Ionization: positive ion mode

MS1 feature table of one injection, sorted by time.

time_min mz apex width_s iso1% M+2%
4.10 647.009 9.4e3 2 - -
4.10 648.996 6.4e3 2 - -
4.10 542.840 6.4e3 1 106 -
4.10 646.810 5.7e3 2 - -
4.10 805.486 5.7e3 2 - -
4.10 788.610 5.1e3 18 - -
4.10 649.191 5.0e3 1 - -
4.10 638.006 4.6e3 2 - -
4.10 656.804 9.1e3 2 - -
4.10 657.008 8.9e3 2 - -
4.10 656.016 8.4e3 2 - -
4.10 655.814 8.4e3 2 - -
4.10 647.798 7.9e3 2 - -
4.10 551.169 7.5e3 2 - -
4.10 550.348 7.1e3 3 - -
4.10 656.605 6.7e3 2 62 -
4.10 657.799 6.5e3 2 - -
4.10 657.204 6.2e3 2 - -
4.10 549.523 6.0e3 2 - -
4.10 550.676 5.4e3 2 - -
4.10 815.514 5.2e3 2 - -
4.10 656.218 5.1e3 2 - -
4.10 549.686 5.0e3 1 - -
4.10 655.612 4.9e3 2 - -
4.10 815.255 4.9e3 2 64 -
4.10 657.998 4.4e3 2 - -
4.11 557.682 1.1e4 2 54 -
4.11 665.612 1.1e4 2 - -
4.11 664.619 9.9e3 2 - -
4.11 665.812 8.8e3 2 - -
4.11 558.507 8.2e3 1 - -
4.11 664.820 8.1e3 2 - -
4.11 558.677 7.5e3 2 - -
4.11 666.606 7.0e3 2 - -
4.11 665.410 6.7e3 2 - -
4.11 557.025 6.7e3 2 - -
4.11 550.176 6.3e3 2 109 -
4.11 666.011 5.7e3 2 - -
4.11 665.024 5.5e3 2 - -
4.11 556.857 5.4e3 2 - -
4.11 827.753 4.4e3 2 - -
4.12 565.190 1.2e4 2 - -
4.12 674.415 1.0e4 2 - -
4.12 673.623 9.0e3 2 - -
4.12 674.618 8.2e3 2 - -
4.12 557.516 7.7e3 2 105 -
4.12 565.678 7.4e3 3 - -
4.12 682.227 7.3e3 2 - -
4.12 664.421 6.9e3 1 - -
4.12 564.852 6.7e3 2 76 -
4.12 564.198 6.3e3 3 79 -
4.12 675.409 6.2e3 2 - -
4.12 673.224 5.4e3 2 - -
4.12 564.028 5.2e3 2 94 -
4.12 837.515 4.7e3 2 - -
4.12 566.672 4.7e3 2 - -
4.12 838.513 4.4e3 2 - -
4.12 572.362 1.2e4 2 62 -
4.12 565.023 1.2e4 2 - -
4.12 573.186 9.8e3 2 39 -
4.12 673.427 9.3e3 2 - -
4.12 571.531 8.5e3 2 - -
4.12 674.214 7.0e3 2 - -
4.12 573.019 5.2e3 2 150 -
4.12 837.267 4.9e3 3 - -
4.12 682.035 4.9e3 2 - -
4.12 838.758 4.5e3 2 - -
4.12 571.362 4.4e3 2 160 -
4.12 562.175 4.3e3 2 - -
4.12 849.518 4.3e3 2 - -
4.13 579.859 1.1e4 2 - -
4.13 580.690 1.1e4 2 45 -
4.13 296.117 9.6e3 2 - -
4.13 683.221 9.6e3 2 - -
4.13 692.030 9.6e3 2 - -
4.13 572.191 9.1e3 2 113 -
4.13 579.036 8.9e3 3 114 -
4.13 683.426 8.4e3 2 - -
4.13 692.226 8.1e3 2 - -
4.13 565.847 7.6e3 2 - -
4.13 578.872 7.5e3 2 - -
4.13 692.430 6.8e3 2 - -
4.13 683.021 6.3e3 2 - -
4.13 684.213 5.1e3 2 - -
4.13 848.274 5.0e3 2 75 -
4.13 683.621 4.9e3 2 - -
4.13 682.631 4.6e3 2 - -
4.13 848.532 4.3e3 2 - -
4.13 579.691 1.4e4 3 40 -
4.13 586.866 9.3e3 2 139 -
4.13 580.520 9.0e3 2 - -
4.13 583.540 6.4e3 2 - -
4.13 693.023 5.6e3 2 - -
4.13 691.825 5.6e3 2 - -
4.13 584.184 5.5e3 3 - -
4.13 860.530 4.7e3 1 - -
4.13 859.285 4.4e3 2 - -
4.14 586.203 9.0e3 2 - -
4.14 588.025 8.7e3 2 - -
4.14 587.858 8.6e3 2 72 -
4.14 700.832 8.6e3 2 - -
4.14 587.699 8.1e3 2 78 -
4.14 699.839 7.2e3 2 - -
4.14 299.110 7.1e3 3 - -
4.14 701.033 7.0e3 2 - -
4.14 700.042 6.9e3 2 - -
4.14 586.040 6.0e3 2 123 -
4.14 700.634 5.5e3 2 - -
4.14 881.295 5.2e3 2 - -
4.14 702.025 5.2e3 1 - -
4.14 579.199 4.9e3 2 - -
4.14 594.375 1.4e4 2 64 -
4.14 594.545 1.4e4 2 36 -
4.14 601.710 1.3e4 3 65 -
4.14 595.199 1.2e4 2 - -
4.14 593.548 1.1e4 2 - -
4.14 709.638 7.8e3 2 - -
4.14 709.836 7.5e3 2 53 -
4.14 708.646 7.0e3 2 - -
4.14 595.030 6.6e3 2 121 -
4.14 708.849 6.6e3 2 - -
4.14 717.447 5.7e3 3 - -
4.14 709.435 5.7e3 2 - -
4.14 593.877 5.5e3 2 - -
4.14 717.853 4.8e3 2 - -
4.14 596.191 4.7e3 2 58 -
4.14 710.431 4.7e3 2 - -
4.14 593.376 4.5e3 2 - -
4.14 709.045 4.4e3 2 - -
4.15 601.054 1.1e4 2 77 -
4.15 601.870 1.1e4 3 - -
4.15 594.368 1.0e4 3 86 -
4.15 602.704 9.6e3 2 - -
4.15 609.871 8.8e3 2 57 -
4.15 593.708 8.4e3 3 111 -
4.15 600.882 8.4e3 2 76 -
4.15 608.883 7.1e3 3 176 -
4.15 718.639 6.6e3 2 - -
4.15 882.530 6.1e3 3 - -
4.15 600.715 5.6e3 2 113 -
4.15 602.202 5.2e3 2 - -
4.15 718.247 4.9e3 2 - -
4.15 598.049 4.8e3 2 - -
4.15 598.202 4.7e3 3 77 -
4.15 727.050 4.7e3 2 - -
4.15 602.865 4.4e3 2 111 -
4.15 586.697 4.4e3 2 - -
4.15 609.048 1.3e4 2 59 -
4.15 616.560 1.2e4 3 - -
4.15 608.215 8.9e3 2 79 -
4.15 615.722 8.3e3 2 115 -
4.15 727.249 6.7e3 2 - -
4.15 726.453 6.2e3 2 - -
4.15 727.445 5.8e3 1 - -
4.15 582.186 5.8e3 2 56 -
4.15 605.553 5.6e3 3 63 -
4.15 608.057 5.2e3 2 153 -
4.15 610.700 5.1e3 1 - -
4.15 606.203 4.6e3 2 - -
4.15 618.213 4.3e3 3 59 82
4.16 616.383 1.2e4 2 61 -
4.16 615.560 9.2e3 2 47 -
4.16 736.050 6.7e3 2 63 -
4.16 735.260 6.5e3 1 - -
4.16 736.252 6.4e3 2 - -
4.16 726.254 5.8e3 2 - -
4.16 615.892 4.8e3 2 - -
4.16 623.717 1.1e4 3 43 -
4.16 623.063 9.5e3 2 76 -
4.16 623.889 9.3e3 2 - -
4.16 631.222 9.3e3 3 - -
4.16 622.897 7.2e3 2 - -
4.16 624.709 6.7e3 2 57 -
4.16 624.550 6.6e3 2 62 -
4.16 744.856 6.3e3 2 - -
4.16 735.059 5.3e3 2 - -
4.16 745.057 4.9e3 2 - -
4.16 624.383 4.8e3 2 85 -
4.17 631.067 1.1e4 2 41 -
4.17 638.395 7.8e3 2 75 -
4.17 272.936 7.8e3 3 - -
4.17 630.231 7.6e3 2 83 -
4.17 239.966 7.3e3 7 - -
4.17 637.733 7.2e3 2 76 -
4.17 631.887 7.1e3 2 - -
4.17 631.395 5.5e3 2 - -
4.17 753.666 5.1e3 2 - -
4.17 630.070 4.3e3 2 162 -
4.17 752.870 4.3e3 2 - -
4.17 637.571 7.6e3 2 53 -
4.17 645.901 7.0e3 2 - -
4.17 645.076 6.1e3 3 - -
4.17 375.233 5.6e3 3 - -
4.17 639.222 5.5e3 2 - -
4.17 632.054 5.2e3 2 - -
4.17 391.208 5.0e3 10 - -
4.17 639.389 4.9e3 2 - -
4.17 618.709 4.7e3 2 54 -
4.17 549.773 4.5e3 1 52 -
4.17 549.919 4.3e3 2 - -
4.18 272.933 7.6e3 11 - -
4.18 644.906 5.0e3 2 71 -
4.18 645.739 6.7e3 3 - -
4.18 653.070 6.0e3 2 - -
4.20 213.146 6.2e3 2 - -
4.20 393.221 5.9e3 5 - -
4.21 471.183 1.8e4 2 21 -
4.21 357.136 4.9e3 3 - -
4.23 226.178 8.2e3 2 - -
4.23 266.170 6.0e3 2 - -
4.25 382.153 2.2e4 2 20 -
4.25 404.135 5.1e3 2 - -
4.28 479.142 3.4e4 3 18 107
4.28 470.136 1.1e4 2 - -
4.28 472.132 1.0e4 2 - -
4.28 439.160 6.8e3 3 - -
4.28 88.021 5.1e3 3 - -
4.29 202.216 1.3e4 2 - -
4.29 272.936 7.7e3 3 - -
4.30 290.074 9.6e3 4 - -
4.30 423.234 7.5e3 12 20 -
4.31 185.110 9.2e3 6 - -
4.31 929.038 4.7e3 1 - -
4.31 353.230 3.8e4 3 17 -
4.31 369.195 2.5e4 3 17 -
4.31 277.216 9.4e3 3 - -
4.31 295.225 8.5e3 3 - -
4.31 176.095 4.9e3 3 - -
4.31 358.257 4.7e3 2 - -
4.34 262.236 1.3e4 2 - -
4.35 199.181 3.6e4 3 11 -
4.38 488.296 3.4e4 2 26 7
4.38 337.251 9.3e3 3 26 -
4.38 448.305 7.5e3 3 29 -
4.39 431.296 2.0e4 2 20 -
4.39 243.631 7.0e3 2 - -
4.39 279.092 8.9e3 50 23 -
4.40 231.907 6.5e3 8 - -
4.40 425.249 5.8e3 3 - -
4.40 126.990 4.8e3 13 - -
4.41 216.098 5.9e3 3 - -
4.41 246.151 4.4e3 3 - -
4.43 126.995 4.8e3 3 - -
4.43 231.910 6.1e3 3 - -
4.43 210.185 4.7e3 3 - -
4.46 231.907 6.5e3 3 - -
4.47 236.999 5.8e3 26 - -
4.48 464.281 1.1e4 4 28 -
4.48 538.250 6.9e3 4 30 -
4.51 241.979 1.8e4 2 - -
4.51 188.918 1.2e4 1 - -
4.51 318.877 1.1e4 1 - -
4.51 273.956 1.1e4 2 - -
4.52 90.526 4.8e3 20 - -
4.53 177.951 5.0e3 27 - -
4.54 181.122 4.6e3 3 - -
4.55 218.151 6.2e3 110 - -
4.55 231.907 7.3e3 2 - -
4.57 557.217 7.7e3 3 27 -
4.57 112.978 1.5e4 204 - -
4.58 236.999 6.0e3 3 - -
4.59 301.218 4.3e3 4 - -
4.60 377.228 8.5e3 3 22 -
4.60 287.173 7.7e3 3 - -
4.60 393.194 6.9e3 3 22 -
4.60 301.214 4.3e3 3 - -
4.63 367.137 7.1e3 2 - -
4.64 250.177 1.9e4 7 14 -
4.67 279.092 1.1e4 25 21 -
4.69 208.943 7.3e3 161 - -
4.69 126.991 5.1e3 17 - -
4.70 271.188 1.2e4 3 - -
4.71 344.212 9.0e3 2 25 -
4.71 237.002 5.4e3 3 - -
4.72 223.063 4.4e3 2 - -
4.73 147.035 5.2e3 212 - -
4.73 292.153 2.1e4 3 16 -
4.74 583.252 7.3e3 3 37 -
4.76 156.041 1.1e4 261 - -
4.78 359.291 5.5e3 2 - -
4.79 236.999 6.3e3 26 - -
4.81 158.027 2.9e4 262 - -
4.81 177.953 5.4e3 16 - -
4.83 231.907 7.1e3 18 - -
4.83 353.155 7.0e3 3 - -
4.84 142.976 3.7e4 219 - -
4.86 309.132 1.8e4 2 15 -
4.86 475.240 6.5e3 2 - -
4.86 365.275 5.5e3 2 - -
4.86 126.994 4.9e3 2 - -
4.87 255.945 1.3e4 30 - -
4.90 299.183 3.3e4 3 13 -
4.91 488.268 1.8e4 3 28 -
4.91 472.300 1.6e4 3 27 -
4.91 244.638 1.2e4 3 27 -
4.91 432.309 1.2e4 3 28 -
4.91 253.642 5.5e3 3 - -
4.91 265.150 6.8e3 3 - -
4.92 407.239 7.7e3 4 25 -
4.92 253.646 4.4e3 3 - -
4.93 272.933 9.2e3 46 - -
4.93 82.014 6.7e3 236 - -
4.95 126.990 5.4e3 7 - -
4.96 177.956 4.4e3 2 - -
4.97 358.227 3.7e4 2 27 -
4.98 385.306 6.5e3 3 22 -
4.98 288.287 6.4e3 4 - -
4.98 177.951 4.9e3 12 - -
4.99 245.077 6.9e3 4 - -
4.99 130.967 3.0e4 60 - -
5.00 123.040 1.4e4 262 - -
5.01 158.961 1.1e4 157 - -
5.01 362.891 2.6e4 2 - -
5.01 188.919 1.4e4 1 - -
5.01 318.878 1.1e4 1 - -
5.01 231.907 9.5e3 17 - -
5.01 280.097 8.2e3 1 - -
5.01 100.112 7.2e3 1 - -
5.01 273.955 7.2e3 4 - -
5.01 399.211 6.2e3 2 - -
5.01 77.038 5.7e3 2 - -
5.01 259.992 4.9e3 2 - -
5.01 192.939 4.5e3 3 - -
5.02 239.966 9.5e3 108 - -
5.02 272.257 7.3e3 2 - -
5.05 185.114 7.5e3 98 - -
5.05 255.945 1.6e4 66 - -
5.08 288.291 2.3e4 2 19 -
5.09 236.999 5.4e3 2 - -
5.10 492.231 1.6e4 2 - -
5.11 535.205 3.0e4 3 22 106
5.11 318.107 1.5e4 3 - -
5.11 320.103 7.1e3 3 - -
5.14 254.249 3.3e4 3 17 -
5.15 229.142 4.3e3 3 - -
5.16 214.252 3.5e4 3 - -
5.16 177.955 5.1e3 19 - -
5.16 348.988 7.4e3 4 - -
5.16 236.999 5.2e3 2 - -
5.17 350.986 7.5e3 4 - -
5.19 256.299 8.3e3 3 20 -
5.19 419.238 4.6e3 3 26 -
5.20 375.213 1.8e4 3 21 -
5.21 407.240 1.2e4 3 - -
5.21 272.933 8.5e3 7 - -
5.21 134.117 6.1e3 261 - -
5.21 228.267 6.1e3 4 - -
5.21 230.249 3.3e4 3 15 -
5.22 230.246 3.3e4 2 15 -
5.22 126.991 5.4e3 35 - -
5.22 282.907 4.4e3 7 - -
5.23 279.092 8.8e3 10 - -
5.25 215.093 5.5e3 67 - -
5.26 359.219 6.0e3 4 18 -
5.27 839.257 5.5e3 3 41 -
5.28 839.459 7.2e3 3 - -
5.28 839.662 6.3e3 3 - -
5.28 238.216 6.1e3 3 - -
5.28 839.865 4.3e3 2 - -
5.31 272.933 8.4e3 6 - -
5.31 237.002 5.6e3 3 - -
5.32 320.257 5.4e3 3 - -
5.32 174.128 2.9e4 3 14 -
5.32 298.273 1.1e4 3 - -
5.34 324.234 9.5e3 3 25 -
5.34 272.936 8.8e3 16 - -
5.35 168.025 5.3e3 218 - -
5.37 177.951 4.3e3 7 - -
5.41 358.297 5.9e3 2 - -
5.41 453.166 7.9e3 3 22 12
5.41 415.210 7.2e3 4 30 -
5.41 358.293 5.4e3 3 - -
5.42 437.192 2.5e4 3 22 -
5.43 268.264 1.5e4 3 16 -
5.43 429.368 2.5e4 2 23 4
5.44 346.199 2.0e4 3 18 -
5.45 238.112 2.6e4 3 24 -
5.45 159.077 8.6e3 3 - -
5.45 325.138 8.4e3 3 14 -
5.45 307.127 7.1e3 3 19 -
5.45 482.323 5.3e3 3 30 -
5.45 521.217 4.4e3 3 36 -
5.45 459.465 3.1e4 3 - -
5.45 232.930 6.6e3 3 - -
5.48 218.151 5.0e3 23 - -
5.49 277.216 5.6e3 4 - -
5.49 335.218 1.1e4 4 19 -
5.49 337.234 8.3e3 4 - -
5.50 302.305 3.6e4 3 18 -
5.50 293.210 6.3e3 6 18 -
5.50 468.309 2.9e4 3 - -
5.50 225.090 5.2e3 3 - -
5.50 353.201 4.4e3 3 - -
5.51 457.229 9.9e3 3 26 -
5.51 298.044 3.8e4 2 - -
5.51 198.939 1.6e4 10 - -
5.51 188.919 1.5e4 1 - -
5.51 101.950 1.2e4 2 - -
5.51 231.907 9.4e3 31 - -
5.51 77.038 5.5e3 1 - -
